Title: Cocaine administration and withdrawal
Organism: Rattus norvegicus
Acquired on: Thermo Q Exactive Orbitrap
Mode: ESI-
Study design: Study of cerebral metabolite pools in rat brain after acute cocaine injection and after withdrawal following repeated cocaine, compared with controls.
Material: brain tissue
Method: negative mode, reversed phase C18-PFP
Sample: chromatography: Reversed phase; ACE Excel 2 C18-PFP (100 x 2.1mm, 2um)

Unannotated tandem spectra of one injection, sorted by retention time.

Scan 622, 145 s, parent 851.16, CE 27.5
820.21 | 100.0
833.12 | 74.3
741.17 | 28.1
842.14 | 27.4
829.18 | 25.3
820.97 | 20.4
833.96 | 19.9
499.20 | 18.5
811.14 | 11.6
750.12 | 10.8
830.09 | 5.5
517.30 | 5.4
272.18 | 5.3
827.44 | 4.2

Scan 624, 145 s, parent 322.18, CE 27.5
159.98 | 100.0
161.09 | 9.0

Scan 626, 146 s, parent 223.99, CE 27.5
192.04 | 100.0

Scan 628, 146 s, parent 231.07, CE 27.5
156.07 | 100.0
73.98 | 80.5
188.14 | 6.3
187.07 | 5.6

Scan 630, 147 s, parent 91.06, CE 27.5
91.01 | 100.0
71.01 | 7.5
58.94 | 5.1
88.94 | 4.3

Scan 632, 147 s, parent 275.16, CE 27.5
127.01 | 100.0
231.07 | 17.8
146.96 | 10.7
109.00 | 8.5
128.05 | 5.6
230.07 | 4.6

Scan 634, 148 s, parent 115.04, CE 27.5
114.94 | 100.0
71.00 | 2.0
96.97 | 1.0

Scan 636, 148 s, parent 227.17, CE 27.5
97.99 | 100.0
74.01 | 92.0
208.07 | 82.4
83.06 | 81.8
115.76 | 69.9
209.19 | 52.6
141.94 | 32.2
83.97 | 31.9
183.21 | 27.2
195.04 | 23.9
143.03 | 21.2
227.32 | 17.8
144.12 | 16.4
126.03 | 15.0

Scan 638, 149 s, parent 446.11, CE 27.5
366.11 | 100.0
367.26 | 23.4
364.20 | 15.0
334.20 | 8.5
355.11 | 3.4
401.20 | 3.1
335.25 | 3.0

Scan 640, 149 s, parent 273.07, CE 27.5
229.11 | 100.0

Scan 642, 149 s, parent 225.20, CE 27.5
82.96 | 100.0
207.02 | 57.9
143.05 | 24.6
80.93 | 17.2
192.09 | 12.7
209.14 | 10.8
125.03 | 8.6
208.25 | 6.5
83.99 | 3.7
209.91 | 3.3

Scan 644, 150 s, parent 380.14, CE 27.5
363.02 | 100.0
364.14 | 5.4

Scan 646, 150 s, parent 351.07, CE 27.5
307.02 | 100.0
263.08 | 19.5
333.01 | 16.7
308.03 | 16.3
289.06 | 13.0
334.04 | 3.5
264.11 | 3.1

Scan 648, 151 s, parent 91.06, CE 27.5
90.92 | 100.0
70.92 | 9.0
58.96 | 5.8
88.93 | 3.8

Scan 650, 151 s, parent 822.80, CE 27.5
791.66 | 100.0
804.68 | 83.3
813.35 | 42.2
800.66 | 22.8
792.67 | 20.3
814.08 | 18.4
795.74 | 17.9
805.46 | 13.9
782.71 | 11.8
801.44 | 7.3
783.55 | 3.8
446.22 | 3.4
798.44 | 3.4
426.21 | 3.3

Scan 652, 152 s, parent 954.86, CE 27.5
936.39 | 100.0
937.25 | 95.3
938.18 | 26.4
840.22 | 15.3
896.72 | 15.2
927.71 | 14.8
945.02 | 11.3
887.71 | 9.8
888.76 | 7.3
897.67 | 7.3
933.99 | 5.8
928.67 | 5.1
879.31 | 4.8
841.13 | 4.4

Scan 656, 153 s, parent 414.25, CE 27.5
397.07 | 100.0
341.15 | 45.4
396.07 | 29.3
369.93 | 28.4
353.24 | 22.7
190.09 | 20.8
251.06 | 17.1
398.09 | 16.4
355.15 | 14.6
354.25 | 7.2
342.25 | 7.1
338.11 | 6.7
352.60 | 6.6
192.07 | 5.1

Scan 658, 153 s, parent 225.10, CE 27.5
82.95 | 100.0
207.18 | 58.0
208.90 | 22.2
143.02 | 19.7
80.99 | 13.2
124.97 | 8.5
192.00 | 6.2

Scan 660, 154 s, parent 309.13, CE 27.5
265.02 | 100.0
266.05 | 6.1

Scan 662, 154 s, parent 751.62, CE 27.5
741.93 | 100.0
733.12 | 46.0
504.30 | 33.0
720.13 | 26.3
729.22 | 11.2
505.24 | 10.3
734.13 | 9.2
407.17 | 7.9
727.02 | 7.1
474.15 | 5.6
706.20 | 5.5
730.02 | 5.3
720.89 | 5.3
736.19 | 5.1

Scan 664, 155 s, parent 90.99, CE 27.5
90.94 | 100.0
70.83 | 7.4
59.00 | 5.8
88.96 | 3.8

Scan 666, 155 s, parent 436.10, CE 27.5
419.02 | 100.0
420.18 | 23.1
341.20 | 8.2
360.06 | 5.3
377.15 | 4.2

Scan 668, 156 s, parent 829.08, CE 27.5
414.12 | 100.0
353.09 | 5.9
397.13 | 5.5

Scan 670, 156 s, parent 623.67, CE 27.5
606.09 | 100.0
605.08 | 72.3
607.26 | 66.3
593.55 | 61.9
604.19 | 60.3
614.58 | 42.6
503.42 | 39.8
513.49 | 38.5
579.90 | 37.7
578.19 | 36.4
551.10 | 30.3
586.16 | 28.1
533.38 | 27.7
536.47 | 24.2

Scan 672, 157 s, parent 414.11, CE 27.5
397.14 | 100.0
341.19 | 58.5
353.04 | 35.5
396.45 | 34.9
190.03 | 19.1
294.13 | 4.6
334.13 | 4.4
398.19 | 4.3
355.15 | 3.7
370.32 | 3.3
293.17 | 3.3
275.12 | 3.2
192.10 | 3.0

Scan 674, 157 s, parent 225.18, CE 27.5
82.92 | 100.0
207.08 | 63.6
143.01 | 22.8
80.92 | 15.6
209.07 | 10.3
124.99 | 6.3
84.02 | 4.9
208.12 | 4.7

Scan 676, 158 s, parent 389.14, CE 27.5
307.06 | 100.0
263.05 | 35.9
308.15 | 18.3
289.07 | 13.7
248.00 | 7.7
245.05 | 6.9
264.07 | 6.4
309.10 | 4.6
292.11 | 4.1
195.03 | 3.9
233.19 | 3.3
231.22 | 3.2

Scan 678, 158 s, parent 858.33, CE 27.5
827.22 | 100.0
840.25 | 67.7
849.29 | 32.2
828.05 | 23.1
748.21 | 22.7
836.62 | 21.2
841.17 | 16.7
835.95 | 14.4
757.28 | 10.2
818.18 | 7.3
834.31 | 4.8
726.17 | 3.7
426.21 | 3.5
517.35 | 3.3

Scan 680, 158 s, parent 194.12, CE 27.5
79.88 | 100.0
123.03 | 42.7
194.08 | 37.6
151.91 | 17.1
135.06 | 12.6
186.49 | 8.2
122.05 | 7.1
176.57 | 6.8
179.98 | 5.7
148.90 | 5.6
105.08 | 5.5
164.03 | 5.1
153.11 | 4.5
177.31 | 4.0

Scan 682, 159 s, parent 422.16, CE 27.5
405.02 | 100.0
378.08 | 32.0
406.10 | 7.4
334.07 | 5.9
